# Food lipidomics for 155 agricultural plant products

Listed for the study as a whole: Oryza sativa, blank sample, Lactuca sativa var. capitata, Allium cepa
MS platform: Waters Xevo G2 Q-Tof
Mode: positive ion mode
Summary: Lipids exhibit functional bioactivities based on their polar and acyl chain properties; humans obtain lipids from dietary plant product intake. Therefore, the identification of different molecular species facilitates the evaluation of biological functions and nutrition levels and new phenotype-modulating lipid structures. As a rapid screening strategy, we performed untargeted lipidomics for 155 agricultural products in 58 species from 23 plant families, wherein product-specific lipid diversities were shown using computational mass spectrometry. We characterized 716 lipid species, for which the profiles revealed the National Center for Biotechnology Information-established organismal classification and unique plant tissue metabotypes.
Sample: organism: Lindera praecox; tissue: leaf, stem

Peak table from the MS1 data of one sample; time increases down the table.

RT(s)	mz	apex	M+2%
492	957.659	1.1e3	-
492	966.831	9.2e2	-
492	855.819	7.3e2	-
492	688.490	5.7e2	-
492	860.761	5.5e2	-
492	167.035	3.8e2	-
492	809.707	3.2e2	-
493	886.785	1.2e3	-
493	680.696	8.9e2	-
493	1002.858	5.6e2	-
493	797.737	5.1e2	-
493	963.835	4.3e2	-
493	929.847	3.7e2	-
493	1092.966	3.0e2	-
493	860.798	2.9e2	-
494	877.723	1.6e3	-
494	391.282	1.2e3	-
494	690.502	7.8e2	-
494	893.704	6.3e2	-
494	876.757	5.5e2	-
494	960.820	5.0e2	-
494	1008.833	4.9e2	-
494	279.157	4.3e2	-
494	834.732	3.9e2	-
494	151.125	3.6e2	-
494	942.810	1.4e3	-
494	989.865	1.3e3	-
494	221.191	1.2e3	-
494	886.803	1.1e3	-
494	772.715	6.4e2	-
494	1542.201	5.1e2	-
494	1049.896	5.0e2	-
494	1002.885	4.4e2	-
494	944.837	4.0e2	-
495	876.799	6.8e2	-
495	1064.917	5.8e2	-
495	956.819	5.2e2	-
495	912.785	4.3e2	-
496	170.127	8.5e2	-
496	968.838	7.3e2	-
496	836.763	5.7e2	-
496	919.730	4.7e2	-
496	1029.879	4.0e2	-
496	1045.886	3.3e2	-
497	834.755	1.5e3	-
497	927.795	7.4e2	-
497	904.745	6.2e2	-
497	768.744	5.7e2	-
497	814.747	4.9e2	-
497	991.854	4.3e2	-
497	954.834	4.0e2	-
497	691.513	3.0e2	-
498	790.792	1.6e3	-
498	1014.864	9.6e2	-
498	922.805	6.4e2	-
498	791.760	5.2e2	-
498	693.719	4.2e2	-
498	763.605	3.0e2	-
499	850.779	1.6e3	27
499	797.745	1.1e3	-
499	745.591	4.9e2	-
499	903.808	4.8e2	-
499	747.589	4.7e2	-
499	833.763	3.6e2	-
499	979.816	3.1e2	-
499	831.780	3.0e2	-
499	338.340	2.9e2	-
499	891.800	2.9e2	-
499	1064.903	7.1e2	-
499	183.148	4.7e2	-
499	910.810	4.0e2	-
499	538.437	3.9e2	-
499	114.089	3.6e2	-
499	129.101	3.5e2	-
499	893.559	3.4e2	-
499	973.826	3.4e2	-
499	1028.899	2.9e2	-
500	655.596	1.3e3	-
500	872.576	9.5e2	-
500	993.847	7.8e2	-
500	1065.887	5.9e2	-
500	171.151	5.2e2	-
500	1063.883	2.9e2	-
500	860.772	1.4e3	-
500	188.957	7.0e2	-
500	1541.194	4.0e2	-
501	796.742	1.8e3	-
501	672.636	9.3e2	-
501	698.642	9.3e2	-
501	992.844	6.5e2	-
501	714.513	5.5e2	-
501	125.106	5.3e2	-
501	656.609	5.1e2	-
501	766.645	4.6e2	-
501	969.845	4.4e2	-
502	942.841	7.1e2	-
502	912.811	6.6e2	-
502	1028.858	5.2e2	-
502	978.815	4.6e2	-
502	968.827	4.2e2	-
502	798.745	3.8e2	-
502	611.545	3.7e2	-
502	740.691	3.7e2	-
502	1014.877	6.4e2	-
502	894.825	5.0e2	-
502	904.778	3.2e2	-
502	851.764	3.1e2	-
502	881.801	2.9e2	-
503	941.825	1.7e3	-
503	391.275	9.7e2	-
503	913.796	6.9e2	-
503	837.772	4.5e2	-
503	709.727	3.6e2	-
503	190.955	3.5e2	-
503	938.851	2.8e2	-
503	863.770	6.2e2	-
503	691.696	6.1e2	-
503	977.826	5.7e2	-
503	427.380	4.9e2	-
503	699.646	4.1e2	-
503	273.256	3.7e2	-
503	851.805	3.6e2	-
504	205.194	6.1e2	-
504	750.756	4.3e2	-
504	978.842	4.0e2	-
504	644.638	1.3e3	-
504	183.143	4.8e2	-
504	873.577	3.5e2	-
505	111.089	3.0e2	-
505	1019.901	3.0e2	-
505	964.819	2.8e2	-
505	823.765	1.4e3	-
505	864.785	8.3e2	-
505	862.775	8.0e2	-
505	1065.915	4.8e2	-
505	952.844	3.9e2	-
505	129.106	3.0e2	-
505	167.037	2.8e2	-
506	860.770	1.5e3	-
506	901.786	1.2e3	-
506	762.712	9.5e2	-
506	1037.886	6.0e2	-
506	938.803	5.5e2	-
506	750.770	4.5e2	-
506	1021.894	4.2e2	-
506	545.503	3.9e2	-
506	708.734	3.7e2	-
506	683.627	8.5e2	-
506	1064.893	8.2e2	-
506	890.817	7.1e2	-
506	763.705	6.7e2	-
506	1044.873	5.3e2	-
506	862.754	5.0e2	-
506	976.823	4.4e2	-
506	1018.865	4.2e2	-
506	155.115	3.5e2	-
506	676.598	3.5e2	-
506	1035.881	9.1e2	-
506	147.929	7.3e2	-
506	409.384	6.5e2	-
506	928.849	5.3e2	-
506	768.729	4.8e2	-
506	1019.881	4.6e2	-
506	1034.850	3.4e2	-
506	716.520	3.1e2	-
506	887.780	1.2e3	-
506	183.148	4.3e2	-
506	796.764	4.0e2	-
506	868.819	3.9e2	-
506	279.167	3.5e2	-
506	997.858	2.8e2	-
507	834.738	8.0e2	-
507	902.788	6.0e2	-
507	749.629	5.9e2	-
507	128.107	4.2e2	-
507	1034.887	3.1e2	-
507	834.716	7.4e2	-
507	996.833	6.5e2	-
507	428.379	5.2e2	-
507	919.790	4.3e2	-
507	980.804	4.0e2	-
507	538.442	3.9e2	-
507	1018.899	3.5e2	-
507	966.846	5.1e2	-
507	812.754	4.0e2	-
507	207.158	3.6e2	-
507	167.035	3.1e2	-
508	864.780	5.3e2	-
508	863.805	3.8e2	-
508	914.806	3.6e2	-
508	758.571	3.5e2	-
509	965.856	6.4e2	-
509	714.495	5.8e2	-
509	948.762	4.9e2	-
509	918.788	4.8e2	-
509	919.818	4.6e2	-
509	822.728	7.6e2	-
509	863.780	5.0e2	-
509	922.800	3.8e2	-
509	834.771	3.4e2	-
